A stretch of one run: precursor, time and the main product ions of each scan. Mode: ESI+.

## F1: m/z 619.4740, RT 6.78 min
86.0359 28
123.1198 84
143.0913 33
216.1835 28
226.0773 39
231.1603 40
232.1294 100
263.1877 81
307.2758 51
313.2249 32
322.1802 39
335.2232 39
481.3689 30
495.2618 39
496.2511 84
549.4012 44
571.4753 32
587.4926 26

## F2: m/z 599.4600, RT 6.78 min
175.0736 19
235.1115 12
238.1401 10
251.1401 10
265.1236 11
265.1613 48
293.1526 35
297.1868 32
311.1592 16
325.1883 24
521.4047 11
531.3536 10
535.4141 18
536.4177 18
549.3996 11
564.4052 26
581.4179 20
599.4583 100

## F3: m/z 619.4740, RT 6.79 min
95.0938 34
161.1356 40
176.1077 30
213.0709 41
245.2297 56
253.1191 90
275.1508 44
287.1887 40
303.2238 81
310.1384 100
339.2336 78
349.2194 32
365.2266 33
389.2565 29
507.2993 47
600.4929 32
605.5618 29
617.3955 37

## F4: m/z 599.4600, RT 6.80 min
161.0582 17
175.0719 13
193.0873 22
223.1486 13
227.1144 15
237.1439 13
265.1262 13
265.1549 100
275.1434 18
293.1530 53
297.1842 65
325.1642 12
325.1842 13
535.4227 17
553.4235 13
563.4119 17
581.4156 16
582.4236 21

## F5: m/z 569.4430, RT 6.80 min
89.0595 30
117.0898 19
129.0682 18
133.0828 100
177.1197 30
189.1004 34
223.1448 20
228.0707 20
232.0986 21
262.2533 47
265.1690 27
267.1773 55
327.2066 28
371.2278 53
489.1911 40
523.4170 20
528.3673 26
554.5240 38

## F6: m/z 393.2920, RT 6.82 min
81.0713 10
125.1353 11
171.0836 9
173.0951 9
174.0932 10
177.1575 10
183.1165 13
199.1080 13
211.1478 15
239.1837 9
267.1805 32
268.1668 19
268.1825 100
269.1772 18
269.1947 20
270.1964 18
291.2135 10
323.2431 9

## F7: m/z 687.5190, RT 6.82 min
181.0942 2
191.1797 5
317.1699 3
331.1257 2
337.2713 3
351.1909 10
386.2112 2
404.1052 3
432.2993 2
526.4337 3
639.5005 100
640.4987 48
641.4936 5
648.4448 3
669.4538 19
670.4713 5
672.4611 5
674.0772 2

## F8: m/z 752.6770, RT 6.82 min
81.0713 4
233.2269 5
262.2513 100
263.2509 4
263.2667 7
264.2656 6
560.5294 4
561.5524 4
572.5346 52
573.5380 11
574.5570 21
575.5499 8
590.5452 12
590.5719 5
591.5398 7
667.4858 12
734.5087 5
735.5969 5

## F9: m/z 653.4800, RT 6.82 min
241.1596 12
293.1588 11
317.2061 22
323.2731 10
348.2376 13
398.2063 11
498.2495 18
594.4658 15
596.4368 13
612.4510 54
613.3893 19
613.4608 32
614.3789 10
615.3622 10
623.4299 100
624.3954 11
624.4293 29
653.4862 56

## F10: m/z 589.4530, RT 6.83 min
81.0679 10
105.0699 7
121.0997 14
155.0796 7
159.1181 8
237.1238 7
249.1204 7
250.0917 19
250.2401 13
262.2538 100
262.3308 7
263.2498 6
276.2625 6
282.2795 6
363.1910 17
487.3067 24
559.4028 27
572.5416 11

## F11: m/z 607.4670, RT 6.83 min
117.0678 61
145.0971 62
237.1291 29
242.1172 36
249.1289 46
249.1655 37
277.1594 100
278.1638 54
295.1625 37
310.1934 31
475.3602 32
529.4023 35
557.4068 65
558.3996 42
575.4195 75
576.4130 37
589.4210 71
589.4437 31

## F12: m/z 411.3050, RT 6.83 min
105.0672 30
109.1029 39
149.1370 20
173.1000 18
213.1312 30
229.1583 24
245.1528 27
269.1663 29
269.1915 44
270.1932 37
285.1914 29
287.2069 100
298.2675 21
315.2343 17
329.2390 18
341.2608 57
372.2693 20
393.3169 31

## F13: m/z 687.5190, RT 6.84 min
292.1035 8
333.1811 10
351.1931 32
360.2448 8
469.1367 10
580.6665 15
594.4536 7
599.4127 6
639.4815 100
639.5098 90
640.4825 51
640.5109 53
641.4836 15
641.5104 13
652.4471 6
668.4653 9
669.4536 29
687.5168 41

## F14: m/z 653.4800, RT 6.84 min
136.1160 5
149.0884 5
199.0670 5
246.0739 5
282.2828 6
298.1804 5
373.2397 8
396.2214 5
594.4510 13
595.4608 9
612.4653 26
613.4006 10
615.4727 5
617.5182 9
623.3862 15
623.4249 100
623.6504 5
624.4297 32

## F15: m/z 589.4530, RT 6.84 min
83.0711 6
89.0566 6
99.0397 13
121.0987 10
167.0902 7
177.1111 8
245.2139 26
262.2531 100
262.2653 27
263.2553 19
311.1971 11
329.3214 10
354.2111 7
364.2632 9
369.2559 6
371.1892 10
487.3109 6
572.5466 12

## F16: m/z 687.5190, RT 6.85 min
143.0873 4
212.1282 3
213.1655 3
315.1494 3
320.1671 6
351.1951 7
407.2694 3
426.2768 4
433.2393 3
454.8020 3
570.4140 3
578.3632 4
639.4924 100
639.5535 3
640.5001 47
670.4664 6
671.5228 3
685.5703 4

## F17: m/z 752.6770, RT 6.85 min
184.0708 5
245.2304 9
250.2622 5
262.2530 100
263.2572 12
280.2544 5
328.3238 5
377.3281 5
397.2069 4
560.5343 5
572.5411 43
573.5397 12
574.5530 6
575.5206 5
590.5533 13
591.5381 8
667.4722 4
667.5023 4

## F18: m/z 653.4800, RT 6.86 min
144.0957 7
277.0512 11
295.1682 6
308.1925 5
340.2344 6
374.2997 6
375.2561 8
447.3206 6
480.2061 9
538.4178 21
542.3856 7
594.4333 22
595.4485 5
612.4541 19
613.4651 11
621.4462 7
623.4318 100
624.4315 82

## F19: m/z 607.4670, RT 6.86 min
105.0756 36
106.0728 21
133.0626 38
146.0994 25
160.0735 26
185.0938 31
218.0683 25
242.1498 22
259.2094 22
272.1571 32
277.1566 50
309.1846 26
414.1004 23
540.4060 29
558.4423 25
569.4192 46
590.4235 51
607.4614 100

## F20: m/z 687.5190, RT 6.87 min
378.3174 5
396.2719 6
473.3576 5
503.3794 9
506.3082 6
547.4734 7
579.8832 6
617.4956 5
639.4944 100
640.4924 46
640.5287 5
641.5052 8
649.4390 7
668.4910 11
669.4391 17
670.4422 11
670.8282 8
677.2798 5

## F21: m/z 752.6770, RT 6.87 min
93.0723 3
97.0236 4
163.1466 3
228.0625 2
250.2442 2
262.2532 100
263.2537 19
280.2596 10
280.2740 3
465.3365 3
474.4036 4
560.5312 4
572.5361 44
573.5422 26
574.5531 10
575.5554 3
590.5615 10
591.5499 4

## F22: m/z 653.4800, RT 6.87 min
150.1274 4
217.0905 5
227.1462 6
251.1670 8
375.2387 5
378.2765 13
396.2803 9
541.3911 5
594.4445 12
595.4520 10
612.4687 6
613.3826 4
613.4755 6
623.4257 100
624.4451 9
625.3663 5
636.5949 8
653.4824 33

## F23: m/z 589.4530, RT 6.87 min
107.0885 8
133.1031 12
178.1222 8
233.2386 26
241.1078 13
262.2520 100
263.2536 17
276.0370 11
310.1872 7
375.3069 11
505.2892 20
557.3981 13
561.5715 7
571.5112 28
572.5279 12
572.5439 35
573.5469 11
589.4517 28

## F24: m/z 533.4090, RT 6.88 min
69.0730 2
91.0555 2
115.0529 3
116.0542 2
145.0649 100
146.0670 17
179.0816 2
183.0767 7
197.0986 2
235.1090 5
249.1238 3
259.1479 1
277.1573 43
277.2665 2
278.1622 5
279.1590 2
466.2974 4
488.4127 1

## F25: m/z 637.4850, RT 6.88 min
195.0542 79
201.1313 47
213.0618 68
222.0496 32
262.1649 36
265.0641 60
265.0802 51
309.1876 80
376.3061 72
377.3157 45
557.3989 65
558.3899 40
597.4446 100
597.4674 66
598.4431 62
605.4111 54
607.4370 84
608.4394 41

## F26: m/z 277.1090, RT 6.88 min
67.0592 28
93.0697 67
109.1057 19
142.0779 19
183.0832 34
195.0828 20
201.0434 55
209.0943 20
221.0898 68
221.1015 24
231.1131 17
235.1041 36
235.1166 22
236.1174 17
244.1186 36
249.1279 100
249.1624 45
262.1480 34

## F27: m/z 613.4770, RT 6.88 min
145.1017 39
146.1024 31
161.0609 42
249.1249 45
265.1449 57
265.1614 52
275.1371 40
293.1545 75
309.1885 46
311.1620 100
311.1784 52
329.1703 38
475.3679 34
511.4013 51
550.3939 48
565.4378 71
583.4432 48
584.4260 34

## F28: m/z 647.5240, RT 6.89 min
111.0238 38
194.1013 19
259.2069 25
263.1823 30
311.1997 34
312.2002 63
337.2725 21
366.1262 34
374.3044 43
389.2254 21
391.2572 20
469.3308 20
511.3027 21
606.4399 41
606.4642 82
607.4440 100
614.5267 35
645.4974 47

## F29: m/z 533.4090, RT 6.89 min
115.0541 2
117.0720 2
145.0650 100
145.1014 2
146.0689 10
147.0715 1
183.0824 3
185.0939 1
221.0943 4
235.1215 4
249.1223 3
262.1421 2
277.1591 28
278.1595 7

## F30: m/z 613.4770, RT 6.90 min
172.1201 39
265.1259 60
265.1632 54
266.1532 61
275.1375 39
277.2153 100
293.1471 38
311.1658 49
324.2921 41
337.2681 55
419.3258 37
421.3441 59
549.3902 47
557.3743 36
565.4290 43
583.4310 35
597.5013 58
613.4722 56

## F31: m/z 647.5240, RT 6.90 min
131.0829 64
155.0793 53
181.1051 64
187.0664 75
189.0941 53
220.1376 58
308.1294 72
311.2206 68
342.8025 81
373.2434 89
467.3937 64
478.1465 70
552.3355 72
588.4351 55
592.0913 74
606.3972 51
607.3696 55
629.3854 100

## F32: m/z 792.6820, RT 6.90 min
98.1008 64
136.0767 39
146.1008 44
190.1697 37
293.1611 100
335.2097 54
362.3583 47
369.2148 44
575.4985 71
639.5208 34
653.3873 44
741.3170 34
750.7202 56
759.5933 41
762.4470 56
776.5361 47
777.2792 49
777.5201 54

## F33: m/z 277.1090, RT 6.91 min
145.0627 29
183.0800 75
184.0813 18
185.0905 30
197.0961 54
201.0426 36
209.0958 17
221.0954 87
221.1396 19
222.1065 19
223.1167 17
231.1120 20
235.1091 100
236.1184 31
249.1265 100
259.1458 25
262.1340 50
275.1405 22

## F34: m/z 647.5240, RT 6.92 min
95.0591 55
161.0548 27
181.0999 51
215.1061 48
276.2061 35
293.1918 47
297.1953 31
311.2058 43
313.1841 31
335.2172 53
349.2837 39
372.1716 34
375.1156 31
412.2121 100
605.4277 47
621.8500 27
632.4656 37
645.5099 53

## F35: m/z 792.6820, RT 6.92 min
159.1178 63
242.1001 27
355.1995 22
379.3256 24
409.3273 22
439.3465 78
439.3681 31
483.3091 20
487.3105 100
531.3970 25
627.0553 61
679.5001 33
734.5787 23
747.4753 23
759.5184 45
759.5897 22
760.5047 34
760.5995 84

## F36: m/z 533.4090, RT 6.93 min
115.0540 2
117.0591 1
117.0706 2
145.0650 100
145.1007 1
146.0679 12
183.0783 3
185.0965 1
195.0825 2
197.0948 2
221.0962 3
235.1121 3
249.1287 5
260.1513 1
262.1446 1
277.1584 29
278.1626 6

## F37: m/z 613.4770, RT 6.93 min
79.0535 23
119.0867 22
245.2355 54
261.2320 38
279.1366 38
301.2158 40
306.2733 23
313.1807 78
331.1978 32
371.3141 31
407.3337 31
449.3770 62
495.3837 54
501.3583 62
531.4119 64
572.3666 29
579.5278 92
613.4840 100

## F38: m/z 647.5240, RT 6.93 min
151.0645 15
154.1167 100
166.8662 14
181.1051 19
195.0623 15
274.1009 11
311.1998 21
311.2215 28
325.2174 21
335.2106 26
340.2630 13
388.3632 29
391.2419 24
500.3520 11
547.3924 15
575.3790 12
616.4799 18
618.4454 12

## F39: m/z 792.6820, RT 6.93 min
109.1017 34
197.0862 100
255.1706 25
415.0383 31
435.3355 27
456.2916 54
475.3692 58
482.3131 44
493.3622 25
575.3145 34
668.2537 54
669.2838 59
734.5896 59
746.4248 34
751.5845 54
754.4462 29
759.5991 36
761.6046 59

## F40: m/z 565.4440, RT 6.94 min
117.0682 10
145.0651 100
147.0821 10
166.0741 10
177.0886 24
177.0995 36
181.1089 20
183.0873 11
197.1016 13
235.1030 16
249.1258 10
277.1570 86
296.3387 9
309.1855 50
523.3292 12
523.3758 13
524.4054 17
525.3210 16

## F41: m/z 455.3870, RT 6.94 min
144.0787 100
144.1509 2
144.1672 8
145.0812 8
161.1067 2
174.0901 2
176.1722 5
217.0696 2
237.1349 2
249.1332 2
286.1059 2
367.8386 2
377.3193 6
398.3446 2
410.2877 2
413.3609 4
438.3648 24
441.3556 2

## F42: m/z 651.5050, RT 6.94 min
203.1449 14
235.1459 10
261.1608 13
277.1113 100
279.2693 10
294.1967 15
313.2162 29
330.1275 11
339.2881 12
340.2240 11
521.4263 16
529.3693 11
542.4141 13
597.4492 17
602.4779 21
609.4497 12
620.5269 23
634.4661 12

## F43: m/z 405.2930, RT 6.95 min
111.0873 21
151.1104 29
175.1131 26
193.0988 29
211.1471 26
247.1516 43
249.1636 28
251.1827 27
253.1703 20
262.1688 26
265.1994 30
279.1705 42
280.1881 100
281.1827 50
281.2079 21
282.1997 24
390.4384 33
391.3073 24

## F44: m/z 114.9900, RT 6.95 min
65.0391 68
89.0408 64
91.0536 100

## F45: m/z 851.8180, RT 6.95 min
157.1020 16
162.1321 45
226.1749 25
279.2229 100
281.2639 15
297.1078 14
410.3140 16
462.3550 22
493.4343 15
521.4269 23
540.4509 38
559.5925 18
559.7907 19
577.4531 18
595.4699 45
596.4611 20
736.6083 14
819.3625 24

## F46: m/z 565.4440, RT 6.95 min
117.0686 10
133.0956 7
145.0662 95
177.0889 24
183.0753 9
183.0888 7
185.0995 11
195.0800 9
215.1036 14
223.1505 9
237.1114 7
253.1249 9
277.1573 100
278.1640 18
295.1699 16
309.1836 34
368.3559 13
526.3763 10

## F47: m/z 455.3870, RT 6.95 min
117.0680 1
143.0763 1
144.0799 100
144.1742 2
145.0765 4
145.0873 6
151.1526 2
161.1152 5
194.1121 1
312.3263 2
313.2560 1
413.3517 1
413.3736 1
413.4562 2
414.3756 1
426.3747 1
438.3712 10
439.3749 4

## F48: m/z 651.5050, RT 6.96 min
81.0684 85
129.0653 59
189.0947 93
207.0346 66
225.1254 58
309.2285 52
339.1677 66
367.3325 66
396.3831 66
466.3928 52
475.1422 100
485.3065 62
528.2420 69
569.5579 59
596.4088 55
618.4341 55
621.4236 93
649.5214 79

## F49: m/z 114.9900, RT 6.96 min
89.0428 100
91.0522 77

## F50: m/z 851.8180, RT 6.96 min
105.0698 14
163.1533 19
255.2163 12
259.2074 16
281.0455 12
296.0807 13
387.3396 12
424.3685 19
481.2902 21
483.3639 31
521.4223 18
521.4520 16
539.3799 26
595.4696 100
596.4667 43
597.4766 17
613.4936 13
793.4980 14

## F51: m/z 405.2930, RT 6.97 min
57.0732 17
187.1031 16
195.1161 18
209.1324 30
217.0911 15
237.1327 19
238.1266 23
243.1739 16
247.1465 100
251.1430 16
262.1626 20
265.1569 26
279.1671 29
281.1923 17
301.2325 23
349.2506 21
373.3061 49
375.3031 46

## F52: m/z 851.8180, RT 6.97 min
135.1140 30
191.1441 18
211.1496 21
251.1781 30
313.2708 32
399.3127 22
521.4378 46
522.4468 19
539.4430 32
540.4542 23
573.3966 24
575.4982 25
577.4661 19
595.4598 100
596.4678 86
613.4642 19
638.3861 26
737.6051 18

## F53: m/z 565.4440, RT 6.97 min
145.0650 91
146.0657 6
177.0927 18
189.0982 7
197.1022 6
210.1069 7
212.0754 6
266.2844 6
277.1562 47
278.1603 18
295.1680 6
297.1749 5
309.1863 100
449.3091 5
513.3521 18
523.3868 5
533.3975 6
549.5446 12

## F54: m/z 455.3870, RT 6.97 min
97.0653 1
117.0711 3
144.0800 100
145.0828 8
145.0912 8
146.0923 2
161.1083 2
293.2774 1
312.3210 2
312.3361 2
313.3249 2
338.3389 2
384.2033 2
413.3658 2
438.3696 18
439.3728 10
440.3793 2

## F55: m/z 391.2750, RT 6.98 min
109.0985 10
133.0998 9
143.0854 14
173.1364 8
175.1136 36
182.1128 8
185.1354 14
201.1341 9
208.0444 19
211.1468 31
237.1671 19
238.1724 9
266.1634 14
267.1745 38
268.1793 100
268.1970 31
269.1931 18
297.2451 17

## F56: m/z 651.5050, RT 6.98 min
175.0747 44
197.1570 100
236.1160 44
252.1684 41
358.2379 61
372.1732 43
380.2387 46
401.0923 41
452.2889 61
463.3949 35
509.3393 56
511.2357 56
515.4097 80
616.4368 69
623.4055 44
634.4767 48
636.6313 37
649.4482 52

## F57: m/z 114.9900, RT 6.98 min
115.0541 100

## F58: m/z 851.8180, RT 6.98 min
119.0890 20
183.1218 12
228.1859 17
263.1754 11
312.2477 11
313.2712 14
365.2594 12
367.2596 12
369.2552 18
419.3252 23
431.3327 22
471.3404 17
539.4410 21
577.4588 30
585.4876 14
595.4694 100
596.4581 19
596.4854 36

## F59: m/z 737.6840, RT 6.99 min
236.1493 22
456.3678 32
457.3699 9
474.3796 100
475.3797 34
476.3826 4
480.3685 24
481.3723 7
498.3784 42
499.3830 13

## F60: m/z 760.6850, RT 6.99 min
86.0998 6
144.1064 7
184.0713 11
236.1483 21
480.3639 38
481.3646 15
482.3656 5
482.3889 8
496.3773 5
497.3604 5
498.3775 100
499.3799 20
500.3702 7
500.3961 23
501.3935 7
672.5256 10
673.5464 4
758.5980 7

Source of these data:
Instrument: Xevo TQ MS
Study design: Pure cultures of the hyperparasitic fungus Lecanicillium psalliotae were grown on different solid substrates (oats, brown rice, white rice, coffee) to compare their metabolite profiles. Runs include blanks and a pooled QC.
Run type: blank
Dataset: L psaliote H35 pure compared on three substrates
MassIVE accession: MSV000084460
